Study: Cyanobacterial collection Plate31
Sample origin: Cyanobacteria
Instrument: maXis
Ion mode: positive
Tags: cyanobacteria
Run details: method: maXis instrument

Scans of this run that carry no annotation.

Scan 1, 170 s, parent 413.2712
over 10%: 219.100 220.102 411.185 413.271
up to 10%: 77.996 85.994 148.988 164.083 185.128 193.142 262.189 291.145 372.078 411.324

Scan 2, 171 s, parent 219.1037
over 10%: 105.921 114.873 132.052 134.979 137.131 141.098 145.014 147.931 148.047 151.067 152.925 196.021 201.094 211.032

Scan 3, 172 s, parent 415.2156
over 10%: 219.100 220.103 221.109 237.106 238.113 413.211
up to 10%: 141.091 149.024 167.028 201.051 218.084 250.118 262.108 283.166

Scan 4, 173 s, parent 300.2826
over 10%: 104.067 123.071 140.143 209.151 220.106 221.115 223.134 235.168 235.855 241.166 241.986 247.090 270.095 282.901

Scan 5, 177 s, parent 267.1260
over 10%: 103.008 125.978 145.009 178.096 183.181 195.125 208.033 209.076 210.943 231.141 233.114 234.125 249.105 251.196

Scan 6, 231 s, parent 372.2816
over 10%: 95.084 158.960 239.164 372.277
up to 10%: 116.994 157.096 158.154 159.084 160.105 186.074 218.266 219.080 268.270 315.157

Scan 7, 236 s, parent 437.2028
over 10%: 123.035 134.106 187.145 200.127 220.929 223.184 238.125 239.161 271.132 344.242 353.025 367.252 395.855 412.863

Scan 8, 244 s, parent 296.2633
over 10%: 111.116 169.895 185.141 217.174 239.163 296.266
up to 10%: 117.853 125.884 137.129 151.109 161.127 163.144 224.175 294.166

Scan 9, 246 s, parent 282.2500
over 10%: 239.161 240.165 280.106
up to 10%: 110.960 145.167 156.096 184.092 207.110 212.094 221.148 241.180 243.137 261.158 280.226

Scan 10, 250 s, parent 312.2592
over 10%: 79.084 95.053 97.029 98.036 111.049 123.046 142.085 143.090 177.088 235.127 235.158 237.145 277.153 294.243

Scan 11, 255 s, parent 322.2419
over 10%: 101.912 136.945 147.999 168.134 171.088 184.030 185.128 245.163 251.120 262.144 284.192 285.195 287.115 304.217

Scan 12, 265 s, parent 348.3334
over 10%: 110.107 121.103 130.158 149.099 219.177 232.220 237.150 237.183 238.196 239.160 246.124 310.237 328.236 329.265

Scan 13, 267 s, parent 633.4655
over 10%: 146.058 174.088 322.246 323.240 328.188 328.222 329.190 329.225 336.247 337.105
up to 10%: 310.388 315.659 327.259 330.221

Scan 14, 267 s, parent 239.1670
over 10%: 119.940 129.012 137.094 145.952 150.918 151.109 162.981 169.056 185.078 200.112 206.160 206.203 237.103 237.181

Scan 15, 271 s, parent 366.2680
over 10%: 152.067 153.076 192.150 219.135 220.142 221.154 263.054 263.162 301.182 328.110 328.225 336.251 350.228 351.223

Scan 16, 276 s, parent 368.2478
over 10%: 153.071 256.167 325.138 350.231 366.224 366.264
up to 10%: 142.083 198.172 202.102 209.131 254.121 290.178 296.285 348.209

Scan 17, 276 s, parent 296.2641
over 10%: 161.132 179.180 239.165 256.165 274.174
up to 10%: 95.084 101.058 104.936 131.084 139.148 197.193 253.196 257.174 277.177

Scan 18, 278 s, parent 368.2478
over 10%: 350.231 351.232 366.261
up to 10%: 77.910 87.942 194.233 214.950 257.174 263.152 292.174 339.119 348.214 350.088 366.203

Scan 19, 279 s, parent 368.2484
over 10%: 256.168 350.229 351.232 366.259
up to 10%: 117.070 136.114 152.065 153.078 219.134 249.140 291.165 348.212 350.152 352.230

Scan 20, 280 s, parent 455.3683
over 10%: 222.183 223.187 256.167 257.170
up to 10%: 166.062 174.019 248.041 256.079 274.173 308.906 330.178 354.151 428.224 453.796

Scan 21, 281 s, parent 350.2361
over 10%: 125.077 152.183 170.963 171.114 172.089 179.952 180.056 228.125 229.239 232.077 262.060 273.193 318.271 332.218

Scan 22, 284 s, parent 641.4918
over 10%: 296.261 327.193 328.186 328.226 330.201 331.181 332.218 336.249 337.254 352.244 366.055
up to 10%: 329.196 333.235 338.959

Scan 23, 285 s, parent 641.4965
over 10%: 296.251 328.188 328.225 329.194 332.214 336.252 337.253 350.237 351.149
up to 10%: 138.126 310.237 316.158 327.036 327.193

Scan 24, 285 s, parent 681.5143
over 10%: 249.143 336.248 337.254 350.230 368.240
up to 10%: 246.845 263.163 339.191 343.218 348.212 351.225 366.208 366.261 369.241

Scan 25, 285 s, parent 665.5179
over 10%: 336.250 337.254 339.192 350.230 352.241 353.113 368.239 369.244
up to 10%: 277.166 318.281 351.237 354.221 355.193 358.148

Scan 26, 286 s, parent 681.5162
over 10%: 336.250 337.252 338.260 350.230 368.235 369.242
up to 10%: 222.153 351.237 352.236 365.139 512.376

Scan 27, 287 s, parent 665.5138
over 10%: 336.251 337.255 338.242 350.229 351.235 352.242 353.116 353.249 354.252 368.243 369.237
up to 10%: 221.154 349.196 354.123

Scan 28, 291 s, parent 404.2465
over 10%: 336.249 337.254 338.254
up to 10%: 147.111 166.037 232.088 318.237 328.185 334.212 336.154 339.190 339.259 351.188 388.246

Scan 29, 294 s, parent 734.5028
over 10%: 160.067 336.250 337.255 421.234 422.236 687.463
up to 10%: 296.254 338.263 353.220 392.220 405.949 419.254 420.259 489.286

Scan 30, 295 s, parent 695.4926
over 10%: 152.065 219.135 220.142 336.250 337.255 380.239 381.251 382.219
up to 10%: 201.074 318.245 336.336 338.248 350.233 383.219

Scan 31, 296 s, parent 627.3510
over 10%: 315.192 318.243 336.250 337.254 353.169
up to 10%: 120.081 142.086 179.179 188.087 252.064 296.258 311.203 316.199 338.256

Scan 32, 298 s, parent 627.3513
over 10%: 142.088 296.255 315.192 336.250 337.254
up to 10%: 120.082 170.082 207.124 275.182 297.268 316.201 317.201 318.241 353.171

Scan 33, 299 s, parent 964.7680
over 10%: 453.325 649.319 650.324 651.318 651.487 652.491
up to 10%: 339.185 435.317 451.337 454.330 472.334 563.273 649.493 653.488

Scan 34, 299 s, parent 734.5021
over 10%: 296.256 336.250 337.255
up to 10%: 160.073 188.064 197.867 318.228 337.703 410.718 420.236 420.280 421.224 426.216

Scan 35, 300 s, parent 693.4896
over 10%: 221.155 296.253 336.250 337.249 364.693 378.193 380.241 380.280 382.225 383.229 384.212 489.867 538.845 690.454

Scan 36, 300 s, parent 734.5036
over 10%: 336.250 337.253 421.229
up to 10%: 135.952 160.069 296.256 297.262 337.710 338.254 358.231 392.207 419.237 422.230 426.218

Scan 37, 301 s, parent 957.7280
over 10%: 245.111 314.167 331.186 336.250 337.180 337.254 451.341 453.328 644.445 645.457 646.446 649.321 650.317 651.493

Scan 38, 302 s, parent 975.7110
over 10%: 287.162 336.250 352.216 353.223 355.182 370.224 371.228 467.314 644.418 662.432 663.435 665.475 666.477 668.443

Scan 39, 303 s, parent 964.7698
over 10%: 435.316 453.322 454.330 471.336 633.469 649.322 651.484 652.488
up to 10%: 436.312 472.341 649.498 650.317 650.503 653.492

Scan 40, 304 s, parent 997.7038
over 10%: 336.249 371.162 377.170 465.270 680.445 681.451 683.444 684.423 685.430 685.449 686.443 687.383 687.453 688.385

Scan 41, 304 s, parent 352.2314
over 10%: 156.099 196.068 246.105 278.144 282.202 295.908 296.250 312.136 315.233 322.728 333.245 334.221 337.240 343.259

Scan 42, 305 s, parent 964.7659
over 10%: 435.311 453.330 454.330 471.337 633.472 649.311 649.501 650.432 650.489 651.488 652.492 653.486
up to 10%: 336.251 650.329

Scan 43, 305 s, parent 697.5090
over 10%: 221.151 336.252 337.255 384.235
up to 10%: 168.065 169.070 296.261 338.256 382.220 385.229 386.234

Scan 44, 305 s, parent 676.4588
over 10%: 153.077 219.137 336.252 337.252 366.225
up to 10%: 152.068 160.067 161.076 256.159 296.260 318.244 333.237 367.223 369.253

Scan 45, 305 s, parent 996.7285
over 10%: 285.122 337.175 339.182 371.161 467.281 680.444 681.447 682.448 683.447 684.442 685.438 686.450 687.379 687.458

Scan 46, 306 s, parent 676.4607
over 10%: 153.071 160.071 221.152 296.260 315.227 336.249 337.249 350.233 360.246 361.177 366.224
up to 10%: 219.134 338.264 362.235

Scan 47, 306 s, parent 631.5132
over 10%: 296.255 318.240 336.249 337.255
up to 10%: 221.154 316.199 319.239 320.276 338.258

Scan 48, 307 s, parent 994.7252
over 10%: 336.252 339.184 352.183 367.181 370.186 371.162 483.289 680.439 681.442 682.443 683.447 684.415 684.454 685.440

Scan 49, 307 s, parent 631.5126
over 10%: 318.238 336.249 337.253
up to 10%: 297.262 302.268 315.190 316.194 320.274 321.284

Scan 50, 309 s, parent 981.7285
over 10%: 160.070 229.080 336.249 337.173 337.252 352.214 355.184 358.235 665.474 666.477 668.446 669.448 670.443 671.492

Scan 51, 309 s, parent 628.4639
over 10%: 296.258 318.239 336.249 337.253
up to 10%: 182.083 297.259 315.190 316.198

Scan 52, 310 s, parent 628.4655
over 10%: 296.258 315.194 318.241 336.251 337.256
up to 10%: 297.261 316.190 430.294

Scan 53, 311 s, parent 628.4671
over 10%: 318.241 336.253 337.257
up to 10%: 296.258 297.262 315.194

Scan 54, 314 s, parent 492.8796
over 10%: 247.150 252.158 296.252 315.230 315.732 316.236 324.237 324.737 333.242 333.744 334.246 489.872 490.374 490.873

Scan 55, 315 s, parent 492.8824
over 10%: 247.150 252.163 296.253 315.232 315.731 324.235 324.737 325.236 333.240 333.743 334.245 335.233 489.874 490.373

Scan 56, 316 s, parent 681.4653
over 10%: 168.063 296.259 336.252 337.253 350.168 366.225 367.229 368.235
up to 10%: 142.091 221.155 315.223 318.249 350.232 482.273

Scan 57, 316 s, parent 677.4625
over 10%: 168.063 296.257 336.251 337.256 366.224 367.224
up to 10%: 172.050 221.148 324.240 350.234 364.257 368.239 482.282 677.456

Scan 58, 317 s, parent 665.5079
over 10%: 336.251 337.253 352.226 353.228 354.256
up to 10%: 296.257 350.236 354.224 355.234

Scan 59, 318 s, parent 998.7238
over 10%: 315.119 336.250 352.187 371.164 374.198 467.271 680.430 681.452 682.449 683.447 684.445 685.447 687.450 688.465

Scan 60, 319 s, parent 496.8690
over 10%: 197.194 278.254 296.114 296.257 297.261 323.219 324.218 434.214
up to 10%: 232.109 283.108 296.045 352.194 370.189 372.196

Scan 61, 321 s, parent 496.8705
over 10%: 296.260 297.258 322.222 324.216 333.248 350.178
up to 10%: 121.110 165.112 297.123 332.230 333.223 483.289 484.288 488.867

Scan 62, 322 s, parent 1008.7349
over 10%: 160.072 190.046 336.255 352.218 370.228 388.207 398.227 497.287 498.293 693.474 695.450 696.457 697.467 701.475

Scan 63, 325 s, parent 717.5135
over 10%: 336.251 337.253 406.292
up to 10%: 160.072 296.260 404.235 407.292 671.504

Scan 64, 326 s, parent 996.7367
over 10%: 160.070 291.134 296.252 336.253 352.213 665.451 668.420 681.449 682.452 683.449 684.448 685.443 686.436 687.456

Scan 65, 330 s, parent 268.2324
over 10%: 142.087 268.229
up to 10%: 107.083 111.045 137.083 143.092 158.047 166.109 177.131 185.015 195.140 203.165 205.199 215.004

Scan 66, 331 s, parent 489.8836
over 10%: 247.152 252.162 256.157 261.169 296.256 315.233 315.731 324.239 324.739 333.243 333.745 334.246
up to 10%: 316.230 325.236

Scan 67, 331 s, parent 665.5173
over 10%: 336.252 337.255 352.243
up to 10%: 334.235 338.256 350.266 353.242

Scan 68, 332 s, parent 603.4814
over 10%: 290.210 291.211 296.258 336.251 337.253
up to 10%: 223.169 312.252 318.232

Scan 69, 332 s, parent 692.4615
over 10%: 200.065 278.246 296.259 303.203 336.251 337.255 349.914 361.179 376.281 377.286 379.188 380.231 380.279 382.258

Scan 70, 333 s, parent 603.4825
over 10%: 290.208 291.211 296.256 336.250 337.255
up to 10%: 297.263 318.239

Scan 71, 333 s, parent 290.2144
over 10%: 278.247 290.210
up to 10%: 121.107 129.865 131.075 145.106 150.122 175.165 181.955 223.136 254.074 268.136 271.152 272.100

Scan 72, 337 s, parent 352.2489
over 10%: 334.237 350.266 352.245
up to 10%: 104.846 131.083 133.101 147.124 179.040 205.124 263.047 323.225 335.237 336.264 346.242

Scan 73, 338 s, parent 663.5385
over 10%: 336.252 337.254 350.267 351.270 352.242
up to 10%: 347.218

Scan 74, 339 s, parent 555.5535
over 10%: 197.190 242.284 296.258 297.265 336.252 337.252
up to 10%: 137.131 243.281 278.255 279.248 314.279 333.249 338.255 398.796

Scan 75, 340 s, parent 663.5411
over 10%: 336.252 337.254 350.267 351.269 352.245
up to 10%: 353.248

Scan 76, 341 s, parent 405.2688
over 10%: 293.133 318.238 336.252 337.252 338.255
up to 10%: 117.072 138.871 160.073 241.204 263.174 317.154 336.705 359.718 371.204

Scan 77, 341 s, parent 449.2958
over 10%: 127.046 183.955 199.104 250.118 263.161 332.237 333.242 336.249 350.273 352.230 375.835 394.239 433.257 447.278

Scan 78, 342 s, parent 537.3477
over 10%: 336.252 337.256 537.340
up to 10%: 182.106 257.136 258.145 264.169 304.843 318.225 337.101 338.341 363.241 427.000 515.292

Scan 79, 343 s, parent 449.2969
over 10%: 142.063 156.071 200.099 215.085 215.149 282.132 331.246 331.735 333.245 334.238 336.248 340.237 350.241 377.206

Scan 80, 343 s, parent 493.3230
over 10%: 256.149 301.227 324.236 324.736 325.253 333.241 333.748 334.213 334.249 336.255 337.246 340.248 340.743 386.229

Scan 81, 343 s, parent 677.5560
over 10%: 336.251 350.267 351.270 361.234 362.238
up to 10%: 337.257 366.223

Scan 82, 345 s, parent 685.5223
over 10%: 160.069 174.087 336.252 350.262 361.234 362.241
up to 10%: 334.232 337.251 352.236 353.258 357.132 358.229 368.244 373.200

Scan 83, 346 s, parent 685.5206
over 10%: 160.067 336.249 350.264 358.233 361.234 362.237
up to 10%: 296.257 311.269 334.236 337.254 352.241 371.164 372.276 531.871

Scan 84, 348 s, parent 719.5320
over 10%: 336.251 337.255 350.266 358.232 404.244 404.269 406.258
up to 10%: 160.067 221.021 264.162 351.265 361.236 403.263 404.351

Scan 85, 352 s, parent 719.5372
over 10%: 296.258 318.238 332.247 336.250 337.254 350.264 390.230 395.257 403.245 404.229 406.255 407.274 408.278 409.232

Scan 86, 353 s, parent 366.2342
over 10%: 176.120 213.101 222.152 247.030 279.250 286.308 308.224 310.195 317.252 321.081 326.230 327.193 340.245 350.232

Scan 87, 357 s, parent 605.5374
over 10%: 223.168 296.258 297.264 310.274 311.278 336.256
up to 10%: 125.061 142.087 156.105 277.181 278.247 307.937 333.245 337.255

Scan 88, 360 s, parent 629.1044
over 10%: 222.019 296.262 297.260 334.238 336.252 337.250 350.266 394.088 396.081 410.080 523.083 550.134 593.112 595.117

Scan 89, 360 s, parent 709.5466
over 10%: 182.080 310.270 336.248 350.230 350.266 351.241 351.267 364.187 364.247 380.246 382.255 394.254 665.466
up to 10%: 337.245

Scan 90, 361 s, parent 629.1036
over 10%: 222.018 223.022 296.258 336.253 337.251 350.266 351.265 394.087 395.093 396.088 410.082 593.116 594.119 629.095

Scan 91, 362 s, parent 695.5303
over 10%: 174.085 311.276 336.254 337.252 350.266 351.235 351.275 363.189 365.138 366.140 366.240 380.282 381.277 382.255
